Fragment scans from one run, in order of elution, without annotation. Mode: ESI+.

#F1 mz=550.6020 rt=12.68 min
540.096/39%
535.282/42%
509.352/70%
492.367/35%
482.357/33%
473.359/33%
468.985/49%
463.294/53%
462.324/39%
447.158/35%
433.287/32%
375.094/39%
355.977/37%
332.941/100%
330.172/39%
291.153/42%
271.150/37%
263.041/46%
253.943/37%
193.120/37%
170.972/42%
152.043/35%

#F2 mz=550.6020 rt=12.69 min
532.479/55%
468.994/100%
420.178/43%
395.182/47%
384.198/37%
383.172/39%
383.120/35%
379.962/39%
375.688/59%
291.192/39%
222.092/35%
186.915/35%
123.116/35%
81.071/47%

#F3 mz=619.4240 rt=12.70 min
578.963/42%
572.348/44%
518.950/46%
511.120/42%
438.245/42%
416.987/79%
389.187/44%
385.180/53%
374.681/81%
359.215/56%
269.025/72%
182.089/100%
147.082/51%
140.074/58%
118.085/42%

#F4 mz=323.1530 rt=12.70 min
283.269/100%
282.278/6%
282.233/14%
282.222/10%
279.088/5%
250.126/15%
247.247/6%
237.143/10%
236.005/5%
221.122/9%
213.042/5%
207.100/6%
153.998/6%
151.074/7%
149.095/11%
149.059/12%
144.057/6%
143.106/5%
142.036/6%
135.077/5%
134.095/6%
125.020/6%
99.043/6%
97.107/8%
93.072/8%
86.071/9%
81.074/7%
71.050/5%

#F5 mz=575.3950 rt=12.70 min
547.294/63%
477.022/67%
476.759/73%
428.011/60%
400.970/60%
342.024/67%
313.104/97%
304.976/67%
286.986/67%
277.146/63%
271.206/70%
271.029/100%
257.249/67%
229.156/80%
137.134/80%
123.038/73%

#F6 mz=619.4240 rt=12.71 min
613.311/88%
611.325/91%
475.278/62%
422.029/56%
394.438/68%
341.291/59%
329.077/59%
195.105/74%
113.063/100%

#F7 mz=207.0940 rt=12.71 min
193.090/7%
166.092/6%
165.110/7%
150.124/7%
149.096/11%
149.077/7%
148.089/100%
148.078/21%
147.080/5%
144.082/7%
129.067/10%
125.070/6%
124.967/18%
124.957/13%
124.109/6%
124.087/80%
122.100/7%
122.072/7%
119.087/7%
119.068/6%
110.062/6%
98.965/38%
97.900/5%
95.081/5%
84.960/6%
84.046/6%
83.060/58%

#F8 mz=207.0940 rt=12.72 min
166.008/5%
165.987/5%
165.116/16%
148.094/29%
148.086/100%
147.120/6%
130.076/6%
124.972/12%
124.963/10%
124.095/23%
124.086/70%
122.077/5%
115.963/6%
107.062/5%
107.055/5%
98.960/6%
93.066/5%
91.062/9%
84.951/6%
83.064/44%
78.037/7%
66.039/5%

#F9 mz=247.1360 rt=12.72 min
232.122/3%
219.059/3%
202.052/4%
189.116/10%
172.123/4%
166.111/5%
165.116/10%
165.110/4%
165.008/7%
149.085/3%
148.088/20%
141.012/6%
125.096/4%
125.090/10%
124.093/100%
121.072/4%
121.029/4%
107.089/6%
107.068/3%
107.060/4%
66.032/5%
66.027/5%

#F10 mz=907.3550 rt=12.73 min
907.365/100%
879.580/3%
878.593/3%
876.899/5%
874.083/3%
862.639/5%
823.993/3%
820.892/3%
700.933/4%
680.943/3%
646.137/7%
629.798/4%
605.308/10%
520.428/3%
431.087/5%
342.002/3%

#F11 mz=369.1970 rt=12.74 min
352.205/32%
328.245/52%
328.065/78%
309.180/44%
307.180/33%
305.075/30%
277.183/30%
267.128/43%
267.092/30%
263.094/75%
257.165/81%
253.110/57%
239.112/62%
211.130/30%
207.103/43%
193.090/52%
191.100/29%
183.121/29%
179.083/30%
179.065/46%
178.124/48%
166.090/38%
165.088/29%
165.081/51%
156.077/32%
152.083/30%
151.035/37%
137.062/100%
129.062/32%
129.024/32%
125.017/29%
122.044/60%
112.989/33%
110.028/29%
93.029/33%
85.103/35%

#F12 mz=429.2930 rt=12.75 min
411.275/40%
387.955/46%
371.174/72%
352.165/42%
348.975/38%
338.251/52%
328.957/38%
319.183/52%
302.119/38%
287.124/52%
269.083/68%
261.133/100%
257.074/40%
247.083/36%
245.063/36%
236.205/40%
226.185/68%
206.010/40%
202.005/50%
201.091/40%
152.112/56%
142.978/98%

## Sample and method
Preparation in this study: Root exudates analyzed by UPLC coupled to Xevo G2-XS Q-TOF mass spectrometer in fast DDA mode.
Run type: pooled QC
Project: CoverCrop RootExudates LCMS/MS DDA
